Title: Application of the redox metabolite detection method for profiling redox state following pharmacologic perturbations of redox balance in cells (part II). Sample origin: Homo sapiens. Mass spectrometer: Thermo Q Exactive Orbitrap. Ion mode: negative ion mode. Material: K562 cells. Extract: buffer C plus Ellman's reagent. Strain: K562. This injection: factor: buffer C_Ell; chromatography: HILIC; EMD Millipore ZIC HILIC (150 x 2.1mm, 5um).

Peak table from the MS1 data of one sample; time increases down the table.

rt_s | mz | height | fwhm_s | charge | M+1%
1124 | 256.236 | 6.7e4 | 5 | - | -
1124 | 134.986 | 6.2e4 | 83 | - | -
1126 | 94.981 | 8.0e5 | 36 | - | -
1126 | 89.024 | 3.7e5 | 37 | - | -
1126 | 115.076 | 3.6e5 | 19 | - | -
1126 | 117.019 | 2.1e5 | 61 | - | -
1126 | 102.056 | 5.9e4 | 348 | - | -
1126 | 226.018 | 5.8e4 | 12 | - | -
1128 | 171.139 | 2.3e5 | 365 | - | -
1128 | 87.045 | 1.6e5 | 24 | - | -
1128 | 82.974 | 1.5e5 | 9 | - | -
1128 | 223.028 | 1.2e5 | 10 | - | -
1128 | 438.865 | 8.7e4 | 5 | - | -
1128 | 458.826 | 7.6e4 | 8 | - | -
1128 | 371.066 | 6.5e4 | 6 | - | -
1130 | 266.929 | 2.5e5 | 9 | - | -
1130 | 75.009 | 1.6e5 | 133 | - | -
1130 | 328.880 | 1.5e5 | 11 | - | -
1130 | 239.060 | 8.5e4 | 178 | - | -
1130 | 436.845 | 7.8e4 | 11 | - | -
1132 | 123.971 | 5.9e5 | 28 | - | -
1132 | 228.943 | 2.7e5 | 9 | - | -
1132 | 102.990 | 2.3e5 | 11 | - | -
1132 | 80.965 | 2.1e5 | 129 | - | -
1132 | 560.818 | 2.0e5 | 15 | - | -
1132 | 352.863 | 1.0e5 | 4 | - | -
1132 | 315.402 | 8.9e4 | 9 | - | -
1132 | 250.145 | 8.6e4 | 6 | - | -
1134 | 336.901 | 7.5e5 | 20 | - | -
1134 | 246.942 | 7.2e5 | 21 | - | -
1134 | 864.723 | 5.8e5 | 21 | - | -
1134 | 143.108 | 5.7e5 | 104 | - | -
1134 | 188.930 | 5.0e5 | 21 | - | -
1134 | 228.920 | 4.4e5 | 6 | - | -
1134 | 400.841 | 3.2e5 | 15 | - | -
1134 | 228.923 | 3.2e5 | 9 | - | -
1134 | 580.314 | 3.0e5 | 15 | - | -
1134 | 167.961 | 2.5e5 | 28 | - | -
1134 | 294.887 | 2.5e5 | 10 | - | -
1134 | 162.953 | 2.2e5 | 15 | - | -
1134 | 222.915 | 1.7e5 | 9 | - | -
1134 | 633.797 | 1.3e5 | 17 | - | -
1134 | 235.171 | 1.1e5 | 9 | - | -
1134 | 286.891 | 1.1e5 | 6 | - | -
1134 | 264.908 | 1.1e5 | 6 | - | -
1135 | 402.873 | 7.8e5 | 21 | - | -
1135 | 334.875 | 9.6e4 | 25 | - | -
1135 | 454.352 | 5.6e4 | 15 | - | -
1136 | 441.864 | 9.6e5 | 19 | - | -
1136 | 791.744 | 8.6e5 | 21 | - | -
1136 | 453.850 | 6.1e5 | 14 | - | -
1136 | 950.691 | 5.1e5 | 15 | - | -
1136 | 897.709 | 4.3e5 | 32 | - | -
1136 | 277.925 | 3.7e5 | 20 | - | -
1136 | 480.853 | 3.6e5 | 19 | - | -
1136 | 547.828 | 2.9e5 | 20 | - | -
1136 | 310.935 | 2.5e5 | 22 | - | -
1136 | 548.829 | 2.1e5 | 13 | - | -
1136 | 91.639 | 1.8e5 | 13 | - | -
1136 | 402.885 | 1.5e5 | 6 | - | -
1136 | 281.249 | 1.3e5 | 13 | - | -
1136 | 482.872 | 1.1e5 | 9 | - | -
1138 | 560.317 | 3.2e5 | 14 | - | -
1138 | 686.781 | 1.6e5 | 23 | - | -
1139 | 314.900 | 8.3e5 | 18 | - | -
1139 | 401.370 | 7.6e5 | 17 | - | -
1139 | 368.384 | 7.1e5 | 17 | - | -
1139 | 844.727 | 6.0e5 | 26 | - | -
1139 | 877.712 | 5.5e5 | 21 | - | -
1139 | 758.759 | 3.6e5 | 19 | - | -
1139 | 983.677 | 3.0e5 | 21 | - | -
1139 | 376.908 | 2.4e5 | 9 | - | -
1139 | 237.932 | 2.3e5 | 6 | - | -
1139 | 719.267 | 2.1e5 | 17 | 2 | 108
1139 | 666.783 | 1.9e5 | 15 | - | -
1139 | 303.909 | 1.9e5 | 9 | - | -
1139 | 208.954 | 1.8e5 | 13 | - | -
1139 | 396.862 | 1.2e5 | 6 | - | -
1139 | 264.161 | 1.1e5 | 6 | - | -
1139 | 654.791 | 9.9e4 | 17 | - | -
1139 | 356.905 | 9.4e4 | 11 | - | -
1140 | 683.443 | 2.2e5 | 17 | - | -
1140 | 633.297 | 2.1e5 | 16 | - | -
1140 | 696.774 | 1.5e5 | 28 | - | -
1140 | 296.919 | 1.1e5 | 16 | - | -
1141 | 738.760 | 9.8e5 | 19 | - | -
1141 | 80.012 | 9.8e5 | 34 | - | -
1141 | 484.851 | 8.9e5 | 19 | - | -
1141 | 652.791 | 8.1e5 | 17 | - | -
1141 | 771.748 | 7.8e5 | 23 | - | -
1141 | 970.687 | 7.6e5 | 19 | - | -
1141 | 204.971 | 5.5e5 | 23 | - | -
1141 | 124.972 | 5.1e5 | 28 | - | -
1141 | 442.865 | 5.1e5 | 17 | - | -
1141 | 908.711 | 5.0e5 | 19 | - | -
1141 | 526.828 | 4.5e5 | 17 | - | -
1141 | 202.953 | 4.0e5 | 19 | - | -
1141 | 171.961 | 3.6e5 | 26 | - | -
1141 | 295.405 | 3.1e5 | 19 | - | -
1141 | 613.301 | 2.9e5 | 15 | - | -
1141 | 269.928 | 2.5e5 | 16 | - | -
1141 | 102.990 | 2.4e5 | 19 | - | -
1141 | 335.398 | 2.0e5 | 6 | - | -
1141 | 91.638 | 1.9e5 | 19 | - | -
1141 | 416.900 | 1.7e5 | 15 | - | -
1141 | 372.894 | 1.6e5 | 15 | - | -
1142 | 686.281 | 2.0e5 | 19 | - | -
1142 | 692.785 | 6.9e4 | 19 | - | -
1143 | 256.927 | 2.6e5 | 10 | - | -
1143 | 190.955 | 2.1e5 | 19 | - | -
1143 | 135.030 | 2.1e5 | 9 | - | -
1143 | 666.282 | 2.0e5 | 18 | - | -
1143 | 343.897 | 2.0e5 | 12 | - | -
1143 | 270.929 | 1.5e5 | 9 | - | -
1143 | 403.877 | 1.2e5 | 4 | - | -
1143 | 580.814 | 1.1e5 | 19 | - | -
1143 | 224.916 | 9.8e4 | 19 | - | -
1143 | 378.887 | 9.1e4 | 9 | - | -
1143 | 223.029 | 7.5e4 | 6 | - | -
1145 | 270.942 | 3.4e5 | 19 | - | -
1145 | 188.931 | 2.9e5 | 15 | - | -
1145 | 101.989 | 2.5e5 | 28 | - | -
1145 | 117.019 | 2.4e5 | 118 | - | -
1145 | 294.921 | 1.9e5 | 16 | - | -
1145 | 362.892 | 1.6e5 | 6 | - | -
1145 | 306.922 | 1.5e5 | 15 | - | -
1145 | 124.002 | 1.3e5 | 11 | - | -
1145 | 294.917 | 1.2e5 | 5 | - | -
1145 | 235.170 | 1.0e5 | 6 | - | -
1145 | 434.844 | 1.0e5 | 6 | - | -
1145 | 262.907 | 9.5e4 | 11 | - | -
1145 | 648.121 | 9.2e4 | 9 | - | -
1145 | 389.878 | 7.8e4 | 13 | - | -
1145 | 478.858 | 7.7e4 | 9 | - | -
1147 | 207.953 | 2.8e5 | 26 | - | -
1147 | 266.929 | 2.1e5 | 11 | - | -
1147 | 100.002 | 1.5e5 | 13 | - | -
1147 | 296.919 | 1.3e5 | 9 | - | -
1147 | 402.372 | 8.9e4 | 4 | - | -
1147 | 246.930 | 8.8e4 | 6 | - | -
1147 | 400.904 | 8.4e4 | 11 | - | -
1147 | 264.908 | 7.2e4 | 6 | - | -
1147 | 438.866 | 6.5e4 | 9 | - | -
1147 | 485.854 | 6.3e4 | 6 | - | -
1149 | 188.949 | 3.3e5 | 6 | - | -
1149 | 228.944 | 2.9e5 | 9 | - | -
1149 | 286.891 | 6.5e4 | 4 | - | -
1149 | 370.874 | 6.0e4 | 6 | - | -
1151 | 122.972 | 2.7e5 | 9 | - | -
1151 | 100.989 | 1.6e5 | 9 | - | -
1154 | 754.087 | 1.5e5 | 11 | - | -
1154 | 792.246 | 1.0e5 | 11 | - | -
1154 | 200.957 | 8.1e4 | 17 | - | -
1156 | 94.993 | 2.5e5 | 22 | - | -
1156 | 895.373 | 1.1e5 | 11 | - | -
1156 | 767.418 | 9.2e4 | 11 | - | -
1156 | 226.018 | 7.7e4 | 9 | - | -
1156 | 683.272 | 6.3e4 | 31 | 2 | 105
1158 | 156.943 | 1.5e5 | 26 | - | -
1158 | 802.741 | 1.2e5 | 15 | - | -
1158 | 719.767 | 9.9e4 | 11 | - | -
1158 | 845.230 | 8.8e4 | 9 | - | -
1158 | 134.986 | 8.7e4 | 17 | - | -
1163 | 693.766 | 1.1e5 | 6 | - | -
1163 | 673.770 | 1.0e5 | 7 | - | -
1163 | 640.782 | 9.2e4 | 6 | - | -
1163 | 587.799 | 7.7e4 | 7 | - | -
1163 | 567.803 | 6.5e4 | 7 | - | -
1164 | 408.855 | 3.1e5 | 7 | 1 | 10
1164 | 355.873 | 2.4e5 | 6 | 1 | 8
1164 | 628.773 | 2.4e5 | 6 | 1 | 12
1164 | 375.870 | 1.9e5 | 7 | - | -
1164 | 620.786 | 1.3e5 | 7 | - | -
1164 | 595.786 | 8.4e4 | 6 | - | -
1164 | 648.770 | 8.0e4 | 6 | 1 | 21
1164 | 681.757 | 7.4e4 | 6 | - | -
1166 | 456.835 | 3.3e5 | 7 | 1 | 10
1166 | 522.806 | 2.0e5 | 8 | - | -
1166 | 562.800 | 1.6e5 | 8 | - | -
1167 | 91.022 | 9.5e5 | 24 | - | -
1167 | 310.878 | 7.3e5 | 8 | 1 | 4
1167 | 416.842 | 6.4e5 | 8 | 1 | 7
1167 | 350.871 | 6.1e5 | 8 | 1 | 4
1167 | 363.860 | 1.5e5 | 4 | - | -
1167 | 424.829 | 1.4e5 | 6 | 1 | 15
1167 | 578.774 | 1.4e5 | 6 | - | -
1167 | 644.747 | 1.4e5 | 6 | - | -
1167 | 603.773 | 5.8e4 | 4 | - | -
1168 | 538.780 | 1.7e5 | 7 | - | -
1168 | 371.847 | 7.4e4 | 4 | - | -
1169 | 94.981 | 8.3e5 | 11 | - | -
1169 | 326.852 | 6.6e5 | 7 | 1 | 2
1169 | 366.845 | 5.2e5 | 7 | - | -
1169 | 432.816 | 4.8e5 | 5 | 1 | 10
1169 | 448.790 | 3.8e5 | 7 | 1 | 12
1169 | 118.958 | 3.1e5 | 7 | - | -
1169 | 472.809 | 2.5e5 | 7 | - | -
1169 | 488.783 | 1.8e5 | 6 | - | -
1169 | 554.756 | 1.8e5 | 6 | - | -
1169 | 594.748 | 1.2e5 | 5 | - | -
1169 | 676.696 | 1.0e5 | 4 | - | -
1169 | 660.721 | 1.0e5 | 5 | 1 | 23
1169 | 440.803 | 8.5e4 | 4 | - | -
1169 | 325.185 | 7.1e4 | 20 | - | -
1169 | 368.842 | 6.4e4 | 7 | - | -
1170 | 570.729 | 1.3e5 | 7 | - | -
1170 | 692.670 | 8.3e4 | 4 | - | -
1170 | 610.724 | 7.1e4 | 6 | - | -
1171 | 382.819 | 3.7e5 | 7 | - | -
1171 | 464.764 | 2.9e5 | 7 | - | -
1171 | 504.757 | 1.6e5 | 5 | - | -
1171 | 178.934 | 1.5e5 | 13 | - | -
1171 | 586.703 | 1.4e5 | 6 | - | -
1171 | 626.697 | 8.6e4 | 5 | - | -
1171 | 466.762 | 7.9e4 | 8 | - | -
1171 | 384.817 | 7.2e4 | 7 | - | -
1171 | 222.924 | 6.3e4 | 11 | - | -
1172 | 342.826 | 6.1e5 | 9 | 1 | 5
1172 | 564.722 | 5.9e4 | 8 | - | -
1172 | 642.671 | 5.8e4 | 7 | - | -
1173 | 398.793 | 4.0e5 | 10 | 1 | 5
1173 | 156.952 | 3.9e5 | 24 | - | -
1173 | 200.942 | 2.7e5 | 22 | - | -
1173 | 135.030 | 1.8e5 | 61 | - | -
1173 | 602.677 | 1.5e5 | 5 | - | -
1173 | 520.731 | 1.5e5 | 7 | - | -
1173 | 536.704 | 1.4e5 | 12 | - | -
1173 | 184.930 | 7.9e4 | 17 | - | -
1173 | 538.702 | 7.0e4 | 8 | - | -
1173 | 740.591 | 6.1e4 | 9 | - | -
1173 | 604.675 | 5.9e4 | 5 | - | -
1173 | 105.019 | 5.6e4 | 24 | - | -
1174 | 618.653 | 1.3e5 | 9 | - | -
1175 | 182.931 | 9.8e5 | 22 | - | -
1175 | 139.976 | 7.8e5 | 9 | - | -
1175 | 480.738 | 2.9e5 | 11 | 1 | 7
1175 | 140.940 | 1.8e5 | 22 | - | -
1175 | 580.695 | 9.5e4 | 9 | - | -
1175 | 620.651 | 9.0e4 | 9 | - | -
1175 | 220.147 | 6.9e4 | 15 | - | -
1177 | 128.035 | 3.8e5 | 48 | - | -
1177 | 118.964 | 1.9e5 | 9 | - | -
1177 | 116.955 | 1.4e5 | 7 | - | -
1177 | 172.917 | 1.2e5 | 59 | - | -
1177 | 238.898 | 7.7e4 | 7 | - | -
1177 | 500.709 | 5.6e4 | 16 | - | -
1180 | 320.844 | 2.9e5 | 21 | - | -
1180 | 116.955 | 2.0e5 | 11 | - | -
1180 | 596.669 | 2.0e5 | 24 | - | -
1180 | 458.756 | 1.6e5 | 20 | - | -
1180 | 636.624 | 1.5e5 | 20 | - | -
1180 | 734.583 | 1.0e5 | 26 | - | -
1180 | 912.451 | 8.3e4 | 26 | - | -
1180 | 280.850 | 6.8e4 | 9 | - | -
1180 | 362.796 | 6.2e4 | 8 | - | -
1180 | 376.811 | 6.2e4 | 10 | - | -
1180 | 190.036 | 6.0e4 | 20 | - | -
1180 | 222.891 | 5.9e4 | 13 | - | -
1180 | 690.594 | 5.7e4 | 11 | - | -
1180 | 272.838 | 5.7e4 | 25 | - | -
1182 | 116.964 | 1.9e5 | 7 | - | -
1182 | 926.426 | 1.3e5 | 22 | - | -
1182 | 162.953 | 1.1e5 | 28 | - | -
1182 | 872.497 | 1.0e5 | 17 | - | -
1182 | 420.801 | 9.9e4 | 20 | - | -
1182 | 97.984 | 9.7e4 | 26 | - | -
1182 | 256.870 | 9.3e4 | 13 | - | -
1182 | 240.863 | 8.2e4 | 10 | - | -
1183 | 416.764 | 2.8e5 | 19 | - | -
1183 | 552.678 | 1.9e5 | 25 | - | -
1183 | 310.838 | 7.8e4 | 21 | - | -
1184 | 436.774 | 1.0e6 | 19 | 1 | 5
1184 | 216.916 | 9.4e5 | 24 | - | -
1184 | 414.767 | 7.6e5 | 21 | - | -
1184 | 74.968 | 7.4e5 | 15 | - | -
1184 | 496.712 | 6.1e5 | 19 | 1 | 8
1184 | 172.926 | 5.2e5 | 24 | - | -
1184 | 254.872 | 4.4e5 | 19 | - | -
1184 | 260.906 | 3.3e5 | 25 | - | -
1184 | 652.598 | 2.9e5 | 20 | 1 | 12
1184 | 634.626 | 2.4e5 | 34 | 1 | 17
1184 | 296.824 | 2.2e5 | 15 | - | -
1184 | 750.559 | 2.1e5 | 17 | - | -
1184 | 712.602 | 1.9e5 | 15 | - | -
1184 | 392.785 | 1.9e5 | 15 | - | -
1184 | 788.515 | 1.8e5 | 22 | - | -
1184 | 752.559 | 1.3e5 | 22 | - | -
1184 | 398.819 | 1.2e5 | 17 | - | -
1184 | 554.678 | 1.2e5 | 22 | - | -
1184 | 236.871 | 1.1e5 | 23 | - | -
1184 | 134.970 | 1.0e5 | 24 | - | -
1184 | 772.541 | 9.4e4 | 35 | - | -
1184 | 158.912 | 8.0e4 | 9 | - | -
1184 | 774.539 | 7.5e4 | 26 | - | -
1184 | 692.592 | 7.4e4 | 14 | 1 | 49
1184 | 460.754 | 7.3e4 | 12 | - | -
1184 | 262.904 | 7.1e4 | 21 | - | -
1184 | 874.497 | 6.5e4 | 13 | - | -
1184 | 478.726 | 6.4e4 | 9 | - | -
1184 | 394.783 | 6.2e4 | 13 | - | -
1185 | 650.600 | 3.7e5 | 20 | - | -
1185 | 240.858 | 3.6e5 | 20 | - | -
1185 | 570.651 | 1.4e5 | 21 | - | -
1185 | 598.668 | 1.1e5 | 22 | - | -
1185 | 434.737 | 1.1e5 | 17 | - | -
1185 | 616.641 | 8.1e4 | 15 | - | -
1186 | 91.022 | 8.6e5 | 9 | - | -
1186 | 474.730 | 7.6e5 | 16 | - | -
1186 | 612.645 | 5.8e5 | 16 | 1 | 9
1186 | 298.862 | 4.8e5 | 19 | - | -
1186 | 476.728 | 3.5e5 | 16 | - | -
1186 | 536.730 | 2.8e5 | 15 | 1 | 5
1186 | 378.770 | 2.2e5 | 14 | - | -
1186 | 574.688 | 1.7e5 | 17 | 1 | 7
1186 | 516.682 | 1.7e5 | 14 | - | -
1186 | 218.914 | 1.6e5 | 24 | - | -
1186 | 928.424 | 1.3e5 | 20 | - | -
1186 | 890.470 | 1.2e5 | 22 | - | -
1186 | 340.814 | 1.1e5 | 15 | - | -
1186 | 314.851 | 1.1e5 | 13 | - | -
1186 | 300.860 | 1.1e5 | 11 | - | -
1186 | 98.949 | 1.0e5 | 17 | - | -
1186 | 888.472 | 1.0e5 | 20 | - | -
1186 | 790.513 | 1.0e5 | 22 | - | -
1186 | 174.924 | 9.0e4 | 20 | - | -
1186 | 210.882 | 9.0e4 | 15 | - | -
1186 | 212.002 | 8.6e4 | 22 | - | -
1186 | 636.689 | 8.3e4 | 16 | - | -
1186 | 910.452 | 7.5e4 | 33 | - | -
1186 | 676.645 | 7.0e4 | 17 | - | -
1186 | 115.976 | 6.9e4 | 11 | - | -
1186 | 850.516 | 6.6e4 | 9 | - | -
1186 | 232.905 | 6.3e4 | 32 | - | -
1188 | 117.963 | 3.4e5 | 26 | - | -
1188 | 568.653 | 2.9e5 | 19 | - | -
1188 | 116.964 | 1.7e5 | 15 | - | -
1188 | 177.932 | 1.6e5 | 22 | - | -
1188 | 99.009 | 1.3e5 | 46 | - | -
1188 | 674.647 | 1.2e5 | 18 | - | -
1188 | 714.601 | 1.0e5 | 22 | - | -
1188 | 141.974 | 9.5e4 | 24 | - | -
1188 | 852.515 | 6.6e4 | 17 | - | -
1191 | 74.968 | 6.1e5 | 13 | - | -
1191 | 654.597 | 7.9e4 | 20 | - | -
1191 | 134.926 | 5.8e4 | 24 | - | -
1194 | 254.863 | 8.2e4 | 48 | - | -
1199 | 91.022 | 9.3e5 | 13 | - | -
1199 | 221.155 | 9.0e4 | 64 | - | -
1201 | 100.986 | 4.3e5 | 7 | - | -
1206 | 224.166 | 5.8e4 | 39 | - | -
1208 | 100.986 | 3.9e5 | 7 | - | -
1208 | 618.653 | 8.9e4 | 16 | - | -
1210 | 73.029 | 3.8e5 | 146 | - | -
1210 | 536.704 | 7.3e4 | 16 | - | -
1212 | 480.738 | 1.5e5 | 20 | - | -
1212 | 602.677 | 5.6e4 | 15 | - | -
1215 | 520.731 | 5.9e4 | 16 | - | -
1216 | 398.793 | 1.7e5 | 21 | - | -
1217 | 94.993 | 4.1e5 | 52 | - | -
1219 | 100.986 | 4.2e5 | 11 | - | -
1219 | 342.826 | 2.7e5 | 20 | - | -
1219 | 90.971 | 1.7e5 | 65 | - | -
1219 | 464.764 | 9.2e4 | 16 | - | -
1221 | 260.880 | 3.5e5 | 25 | - | -
1221 | 382.819 | 1.4e5 | 19 | - | -
1221 | 216.931 | 5.6e4 | 28 | - | -
1223 | 73.030 | 3.9e5 | 13 | - | -
1223 | 128.035 | 3.7e5 | 9 | - | -
1223 | 326.852 | 1.9e5 | 23 | - | -
1223 | 448.790 | 7.6e4 | 15 | - | -
1223 | 298.877 | 7.6e4 | 23 | - | -
1230 | 94.993 | 4.5e5 | 13 | - | -
1230 | 366.845 | 9.8e4 | 27 | - | -
1239 | 94.993 | 4.9e5 | 11 | - | -
1239 | 96.970 | 1.9e5 | 79 | - | -
1243 | 73.029 | 4.8e5 | 9 | - | -
1247 | 128.035 | 4.0e5 | 9 | - | -
1247 | 100.986 | 3.7e5 | 9 | - | -
1252 | 73.030 | 5.2e5 | 11 | - | -
1256 | 122.968 | 2.7e5 | 37 | - | -
